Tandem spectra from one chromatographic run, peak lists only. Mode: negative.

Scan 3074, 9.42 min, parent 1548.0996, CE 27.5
strong (>30%): 281.2483 303.2333
medium (5-30%): 186.7887 239.7434 345.3604 469.0413 600.5660 764.5283 783.2847 1522.4268

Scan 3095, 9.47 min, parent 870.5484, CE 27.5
strong (>30%): 112.9872
medium (5-30%): 91.9731 91.9785
weak (<5%): 87.0100 130.0677 174.0607 182.9094 185.0054 279.2317 359.2165 549.4788

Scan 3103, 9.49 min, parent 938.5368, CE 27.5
strong (>30%): 91.9768 112.9871
medium (5-30%): 111.0045 611.9751

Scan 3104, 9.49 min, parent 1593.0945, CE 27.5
strong (>30%): 281.2497 553.2844 835.5341
medium (5-30%): 115.5975 119.4931 136.7989 152.9965 188.4211 211.6967 241.0123 248.1192 255.2339 317.3864 318.0216 368.7863 394.7613 613.6477 652.9350 719.0258 836.1666 961.5531

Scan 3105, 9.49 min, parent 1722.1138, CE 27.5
strong (>30%): 118.7870 154.4391 165.0644 172.4006 199.0536 205.9193 249.3416 254.3258 372.5649 406.1553 573.9144 620.0652 884.6001

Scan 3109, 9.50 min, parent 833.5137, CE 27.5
strong (>30%): 91.9763 281.2495 303.2339 304.2371
medium (5-30%): 67.9643 76.9253 282.2527 312.1353 626.6552

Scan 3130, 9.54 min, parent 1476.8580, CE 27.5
strong (>30%): 158.0471 306.0840 1476.8539
medium (5-30%): 123.9658 429.0480 851.0243 964.9516 1169.7867 1413.7935

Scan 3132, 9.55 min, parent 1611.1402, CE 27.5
strong (>30%): 255.2328 279.2331 329.2488
medium (5-30%): 117.1883 119.1485 131.8977 137.2578 146.4333 149.4465 256.2377 280.2375 303.2344 330.2521 349.4034 354.5206 480.3097 742.5366 743.5530 792.5518 988.1010 1096.0331

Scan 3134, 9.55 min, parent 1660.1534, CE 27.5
strong (>30%): 255.2341 329.2492 792.5588
medium (5-30%): 285.2603 480.3090 507.7327 553.7657 701.5433 770.8782 880.4105 966.2159
weak (<5%): 114.5520 146.1877 147.2388 169.7520 180.9479 319.1750

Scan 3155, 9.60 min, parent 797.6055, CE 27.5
strong (>30%): 241.2177 288.2926
medium (5-30%): 737.5825
weak (<5%): 91.9767 168.0443 466.2961

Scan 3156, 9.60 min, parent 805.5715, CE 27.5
strong (>30%): 91.9757 279.2330 280.2357 281.2403
medium (5-30%): 66.0047 103.8696 172.0974 255.2326 256.2375 282.2431 485.1148

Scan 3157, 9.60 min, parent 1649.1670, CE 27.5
strong (>30%): 116.9057 140.3636 175.7293 187.3763 191.3002 217.2039 221.8045 243.8106 333.0503 417.2951 1535.1382

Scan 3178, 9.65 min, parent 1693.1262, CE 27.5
strong (>30%): 885.5507
medium (5-30%): 152.9967 241.0121 283.2642 303.2335 419.2570 581.3112
weak (<5%): 223.0023 297.0386 315.0479 475.0744 599.3235 601.2758 1639.2355 1663.6233

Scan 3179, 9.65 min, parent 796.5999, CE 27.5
strong (>30%): 241.2178 287.2863
medium (5-30%): 91.9764 736.5748
weak (<5%): 168.0437 224.0697 466.2931

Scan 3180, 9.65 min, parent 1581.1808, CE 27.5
strong (>30%): 241.2179 255.2337 288.2928 305.2490 737.5897 768.5533
medium (5-30%): 279.2337 466.2940 480.3084
weak (<5%): 263.7052 265.3200 306.1480 332.0471 407.7462

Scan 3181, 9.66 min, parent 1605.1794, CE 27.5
strong (>30%): 255.2333 288.2924 329.2490 737.5846
medium (5-30%): 201.3615 205.2200 224.0696 229.4742 241.2174 259.9802 270.4604 285.2595 316.2175 331.8847 359.2708 367.9026 479.0902 505.7572 615.8263 729.5027 792.5518 848.4265 929.4482 944.7603
weak (<5%): 114.5626 131.9382 154.6664

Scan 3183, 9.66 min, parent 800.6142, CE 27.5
strong (>30%): 91.9737 241.2173 242.2222 288.2924 289.2969 290.2993
medium (5-30%): 91.9798 243.2246 291.3002 508.9498 535.0317 610.3132 698.6050 718.8507 754.4832 777.9510

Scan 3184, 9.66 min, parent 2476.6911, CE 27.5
strong (>30%): 885.5519
medium (5-30%): 223.0014 224.3432 241.0121 283.2646 303.2343 419.2587 581.3093 599.3207 651.1350 689.9789 886.5557 1081.0173 1138.0400 1245.6295 1636.1646
weak (<5%): 219.4060 228.2583 240.7703 291.4439

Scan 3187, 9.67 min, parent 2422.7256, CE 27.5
strong (>30%): 885.5510
medium (5-30%): 209.2381 241.0121 255.2336 262.7780 283.2649 303.2334 304.2405 305.2494 329.2474 419.2573 440.6679 581.3083 665.1109 769.5558 793.5385 886.1740 886.5530 1291.7673
weak (<5%): 170.9529

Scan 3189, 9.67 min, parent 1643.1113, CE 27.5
strong (>30%): 241.0124 283.2646 303.2343 885.5601 886.5519
medium (5-30%): 125.0587 171.6001 180.8011 180.8179 336.0689 399.2616 419.2607 572.4709 581.3165 724.4486 1004.1218

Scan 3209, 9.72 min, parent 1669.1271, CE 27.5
strong (>30%): 303.2332 885.5506
medium (5-30%): 223.0016 241.0124 283.2647 419.2574 581.3104
weak (<5%): 152.9969 259.0221 297.0381 599.3213

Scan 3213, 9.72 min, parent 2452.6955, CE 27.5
strong (>30%): 885.5513 886.5533
medium (5-30%): 241.0122 266.1746 272.9372 282.4911 283.2643 303.2333 306.8858 315.3089 419.2601 446.8656 496.4455 523.6481

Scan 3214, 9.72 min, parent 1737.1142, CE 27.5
strong (>30%): 885.5493 886.5522
medium (5-30%): 137.8591 153.5104 227.1210 235.0054 241.0126 283.2651 303.2337 303.4839 304.2425 413.7534 419.2570 541.9347 677.7460 991.2094 1223.0294 1316.7528 1487.4878

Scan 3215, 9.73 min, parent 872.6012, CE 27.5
strong (>30%): 89.0251
medium (5-30%): 61.9884 91.9740 193.0716 305.2480 466.7478 472.3096 472.3884 542.0505

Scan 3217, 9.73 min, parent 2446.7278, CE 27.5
strong (>30%): 188.5060 255.2338 281.2471 305.2486 329.2482 657.1941 871.2332 885.5580 943.9542
medium (5-30%): 187.9760

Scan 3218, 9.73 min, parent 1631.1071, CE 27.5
strong (>30%): 303.2339 885.5515
medium (5-30%): 117.0359 147.1213 189.2235 241.0116 242.5673 276.9671 283.2636 288.2918 302.3233 419.2592 439.6528 504.8809 590.1345 1037.7850 1345.9875

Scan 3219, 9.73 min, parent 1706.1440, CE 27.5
strong (>30%): 531.4570 792.8513 885.5578
medium (5-30%): 118.0766 129.5388 130.5900 232.3534

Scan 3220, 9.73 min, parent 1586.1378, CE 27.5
strong (>30%): 255.2350 279.2335 305.2497 894.8201 1434.7042
medium (5-30%): 132.0342 161.1890 223.6395 234.4993 242.7381 264.6141 333.4918 357.1038 627.2878

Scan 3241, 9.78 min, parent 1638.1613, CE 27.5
strong (>30%): 305.2490
medium (5-30%): 241.0130 255.2330 279.2332 281.2483 283.2635 303.2335 329.2494 665.9803 768.5575 794.5718 885.5483 1375.3799
weak (<5%): 143.5743 154.2723 168.0432 210.5300 326.7887 330.2541 360.0453 425.1414 635.7767

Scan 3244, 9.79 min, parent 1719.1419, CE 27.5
strong (>30%): 303.2333 885.5486
medium (5-30%): 146.3260 155.1752 241.0126 283.2645 419.2601 436.8326 472.6451 554.1833 581.3086 976.9310 1208.6796 1350.5424

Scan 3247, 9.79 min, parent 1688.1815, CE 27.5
strong (>30%): 281.2482 285.2599 305.2501 329.2488 329.9210 440.3108 794.5734 818.5740 936.8933 1278.0070
medium (5-30%): 123.6531 140.1173 150.5344 183.3650

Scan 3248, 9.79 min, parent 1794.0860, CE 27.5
strong (>30%): 303.2309 419.2589 885.5524 886.5568 1478.4059
medium (5-30%): 148.1911 186.5848 253.9531 365.1336 370.6537 536.4035

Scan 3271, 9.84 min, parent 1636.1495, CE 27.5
strong (>30%): 255.2337 305.2486 329.2500 791.6052 1148.2521 1431.2500
medium (5-30%): 112.3537 113.0787 121.5973 131.0759 135.8401 190.3923 279.2330 285.2617 307.6931 335.2175 463.0017 501.6927 768.5532 827.2631 955.4451 1203.9531

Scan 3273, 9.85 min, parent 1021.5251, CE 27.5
strong (>30%): 91.9763 283.2632 581.3098 885.5520
medium (5-30%): 155.8135 241.0124 303.2322

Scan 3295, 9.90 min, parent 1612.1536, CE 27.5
strong (>30%): 305.2490
medium (5-30%): 255.2338 279.2330 306.2521 768.5546 769.5552
weak (<5%): 125.0720 164.2327 196.6521 256.2358 458.6101

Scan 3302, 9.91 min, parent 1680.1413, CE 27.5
strong (>30%): 133.7929 140.0558 143.8603 158.6041 160.8472 212.8738 250.5903 266.5747 299.9311 305.2489 894.9843 1480.8158

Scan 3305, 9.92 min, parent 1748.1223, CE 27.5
strong (>30%): 135.5040 167.7674 179.8029 220.1913 282.9816 331.6301 421.2747 575.6365 582.4587 861.5392 875.4657 875.9870 885.5458

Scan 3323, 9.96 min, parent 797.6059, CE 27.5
strong (>30%): 241.2177 288.2927
medium (5-30%): 91.9745 737.5847
weak (<5%): 168.0441 466.2939

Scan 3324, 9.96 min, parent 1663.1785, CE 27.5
strong (>30%): 281.2491 305.2502 1419.3656 1566.7599 1615.7607
medium (5-30%): 132.6146 132.7112 153.2640 158.4243 191.4708 203.1207 205.4966 217.9593 236.0961 273.4156

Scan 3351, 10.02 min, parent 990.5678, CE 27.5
strong (>30%): 91.9757 112.9871
medium (5-30%): 114.9137 123.0058 247.8335 522.3651 842.2118 902.9295

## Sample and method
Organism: Mus musculus
Instrument: Thermo Q Exactive Orbitrap
This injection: medium: linoleic acid-enriched diet; material: blood plasma; treatment: vehicle; chromatography: Reversed phase; Thermo Acclaim C30 (150 x 2.1mm,3um); diet: LA; sample source: Plasma
Dataset: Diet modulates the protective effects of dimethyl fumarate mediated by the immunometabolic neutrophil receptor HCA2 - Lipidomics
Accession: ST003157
